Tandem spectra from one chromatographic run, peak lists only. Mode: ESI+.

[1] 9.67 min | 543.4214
	543.422;999
	433.241;238
	375.352;155
	133.067;141
	333.220;141
	190.129;139
	445.972;139
	453.328;137
	105.073;131
	525.274;129
	318.254;127
	121.061;125
	264.119;125
	429.245;125
	207.062;123
	482.374;123
	541.422;123
	258.148;121

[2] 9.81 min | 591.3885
	591.390;999
	479.259;346
	480.278;251
	266.168;207
	462.271;186
	589.560;172
	124.084;170
	534.434;159
	589.456;159
	272.247;153
	254.108;151
	588.417;142
	190.093;140
	530.434;140
	135.077;136
	207.075;136
	589.417;136
	566.337;134

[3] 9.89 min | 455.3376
	153.054;999
	314.216;163
	226.251;156
	246.098;139
	299.241;99
	154.060;97
	437.497;96
	151.072;84
	171.064;84
	379.356;84
	357.136;83
	245.244;82
	95.048;80
	227.258;80
	411.327;80
	412.239;80
	191.111;79
	134.103;78

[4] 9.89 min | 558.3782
	558.377;999
	446.252;804
	197.079;584
	388.243;502
	447.251;441
	254.142;357
	236.127;343
	163.113;320
	260.160;320
	500.371;317
	334.129;285
	83.088;267
	239.094;247
	237.137;218
	426.691;212
	252.115;206
	153.092;203
	274.110;200

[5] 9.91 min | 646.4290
	646.428;999
	586.405;247
	644.408;180
	587.415;160
	223.096;150
	280.153;132
	474.282;123
	589.373;107
	234.155;104
	262.141;102
	281.156;102
	244.134;101
	414.260;101
	260.161;99
	644.464;99
	146.107;98
	279.143;97
	643.418;92

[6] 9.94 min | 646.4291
	646.429;999
	278.140;337
	585.392;258
	280.156;196
	586.410;181
	244.131;177
	262.141;173
	223.108;151
	474.288;149
	534.307;145
	361.159;138
	216.146;136
	644.412;134
	302.135;130
	124.092;128
	265.111;128
	489.105;124
	229.126;122

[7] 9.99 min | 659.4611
	659.459;999
	269.151;256
	599.438;250
	465.337;222
	577.456;199
	445.272;197
	217.085;177
	487.314;175
	600.444;169
	306.186;153
	264.265;149
	227.052;146
	111.046;142
	247.072;142
	223.145;134
	547.345;132
	133.084;130
	234.087;128

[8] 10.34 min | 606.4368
	322.166;999
	276.154;279
	434.291;273
	304.154;245
	606.440;231
	323.170;229
	101.073;226
	603.409;165
	312.200;146
	381.310;146
	302.147;144
	121.104;142
	157.102;140
	150.096;138
	235.131;133
	310.311;133
	63.072;131
	262.149;131

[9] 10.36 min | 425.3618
	425.362;999
	324.328;169
	267.278;101
	191.183;89
	180.181;77
	399.315;77
	96.094;74
	147.056;74
	219.172;73
	316.129;72
	123.083;71
	170.997;71
	423.141;71
	383.250;70
	101.073;68
	116.975;67
	121.107;66
	217.193;65

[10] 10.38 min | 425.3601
	425.361;999
	324.328;115
	159.014;95
	110.107;72
	225.189;70
	423.140;65
	183.179;64
	376.659;64
	121.083;63
	145.100;63
	147.121;63
	182.158;61
	191.073;61
	310.335;61
	319.119;61
	366.337;61
	141.167;60
	391.351;59

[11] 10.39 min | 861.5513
	415.176;999
	527.300;889
	471.238;713
	528.302;379
	563.226;314
	472.241;309
	581.234;292
	731.417;281
	619.292;200
	637.294;155
	473.249;132
	675.352;130
	638.303;127
	693.358;118
	694.373;116
	583.238;114
	416.181;114
	583.365;112

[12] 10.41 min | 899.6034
	899.604;999
	219.171;208
	544.995;85
	639.419;76
	564.489;69
	184.071;67
	464.342;67
	220.168;66
	132.099;63
	475.368;63
	227.201;59
	228.203;55
	198.152;54
	305.129;54
	433.261;54
	735.525;54
	377.345;52
	459.412;52

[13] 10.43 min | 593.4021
	593.401;999
	213.074;330
	591.384;301
	479.266;294
	214.076;223
	269.136;208
	420.253;197
	149.062;183
	167.068;181
	421.251;170
	533.381;168
	591.456;152
	84.091;148
	111.117;141
	174.126;141
	195.067;131
	178.098;126
	107.085;119

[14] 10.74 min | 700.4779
	700.475;999
	184.074;272
	320.149;145
	274.141;102
	588.352;95
	101.069;94
	421.297;93
	256.130;89
	445.360;88
	283.275;85
	351.203;85
	332.103;84
	250.144;82
	605.556;82
	124.086;81
	155.086;80
	415.231;80
	377.215;78

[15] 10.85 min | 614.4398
	614.436;999
	502.318;155
	390.190;151
	124.091;123
	220.162;103
	260.159;102
	73.027;100
	141.124;99
	144.113;97
	150.111;97
	249.185;97
	196.081;93
	351.210;93
	249.029;89
	343.210;89
	191.108;85
	207.212;85
	540.498;85

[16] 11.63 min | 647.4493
	647.448;999
	535.325;148
	264.277;97
	587.414;69
	286.839;65
	322.127;62
	591.371;62
	122.106;61
	515.403;61
	139.028;59
	265.267;59
	467.410;58
	229.078;57
	191.078;56
	405.282;56
	190.943;55
	173.065;54
	487.071;54

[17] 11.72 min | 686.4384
	686.437;999
	549.488;277
	609.386;239
	319.224;189
	221.010;184
	149.089;176
	377.229;170
	557.192;170
	582.380;167
	278.175;162
	132.085;159
	307.188;156
	313.952;156
	485.129;156
	684.595;154
	107.963;151
	350.294;151
	247.168;148

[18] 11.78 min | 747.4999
	747.501;999
	575.363;226
	184.074;192
	251.091;180
	269.100;164
	605.546;107
	177.094;99
	465.315;98
	744.525;94
	322.230;87
	341.309;80
	223.097;76
	450.049;76
	165.071;75
	369.242;73
	381.220;72
	744.557;71
	359.217;70

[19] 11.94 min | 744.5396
	744.538;999
	251.089;385
	269.100;348
	575.356;284
	742.519;271
	606.557;238
	233.084;222
	253.221;191
	687.468;180
	685.533;158
	104.078;154
	215.045;154
	187.078;150
	685.438;150
	123.053;147
	161.851;147
	489.333;147
	329.132;143

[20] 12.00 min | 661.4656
	661.461;999
	495.265;261
	551.337;238
	549.326;225
	552.346;199
	225.079;175
	496.272;172
	425.312;131
	658.514;131
	197.084;121
	549.368;121
	99.084;120
	552.317;118
	610.466;112
	335.181;110
	249.135;107
	419.204;105
	607.392;105

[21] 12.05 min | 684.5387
	207.064;999
	225.075;941
	226.081;768
	552.341;726
	601.514;685
	311.331;619
	333.242;619
	179.081;603
	608.386;570
	495.261;561
	329.208;553
	364.158;545
	459.234;528
	190.104;520
	258.135;520
	312.303;512
	279.714;503
	547.478;479

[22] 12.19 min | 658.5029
	225.077;999
	658.500;281
	243.089;241
	601.445;235
	207.066;227
	549.339;150
	179.073;139
	489.319;121
	189.056;114
	656.490;114
	655.509;99
	226.080;91
	546.467;89
	602.452;86
	161.060;76
	355.210;76
	265.122;69
	550.347;65

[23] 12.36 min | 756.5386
	756.536;999
	184.074;571
	320.152;265
	696.526;193
	754.662;162
	198.863;146
	274.146;144
	278.963;137
	335.186;133
	226.956;128
	589.267;128
	117.098;119
	246.145;119
	697.524;119
	423.217;112
	261.162;107
	449.160;107
	359.224;104

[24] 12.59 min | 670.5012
	670.501;999
	558.376;391
	447.272;143
	268.084;110
	221.080;98
	487.167;91
	560.383;91
	220.141;89
	405.394;87
	200.087;86
	390.097;86
	235.104;83
	311.295;82
	448.317;80
	446.259;78
	118.085;76
	470.108;76
	581.163;76

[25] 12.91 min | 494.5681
	494.568;999
	254.284;72
	102.093;54
	123.121;52
	425.117;51
	268.296;50
	137.136;45
	372.229;45
	270.316;44
	297.810;41
	85.103;41
	228.230;41
	395.334;41
	213.158;40
	226.179;40
	126.103;39
	164.008;39
	255.241;39

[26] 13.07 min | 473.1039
	172.116;999
	471.109;749
	173.120;350
	79.054;210
	286.038;190
	288.034;187
	473.102;187
	121.063;170
	128.145;162
	415.219;162
	100.919;155
	309.713;150
	390.954;150
	278.166;147
	132.990;145
	321.240;145
	135.123;142
	207.027;142

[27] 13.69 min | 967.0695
	922.009;999
	924.010;179
	948.369;175
	923.013;167
	169.951;159
	962.507;157
	839.615;140
	495.539;130
	837.578;128
	922.145;128
	139.009;122
	858.020;122
	278.070;117
	169.061;113
	300.160;113
	172.944;111
	285.222;111
	299.908;107

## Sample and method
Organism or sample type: Pseudomonas aeruginosa
Mass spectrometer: maXis
Strain: PACF08
Treatment: bicarbonate
Title: Bicarbonate and Pseudomonas 3D
Accession: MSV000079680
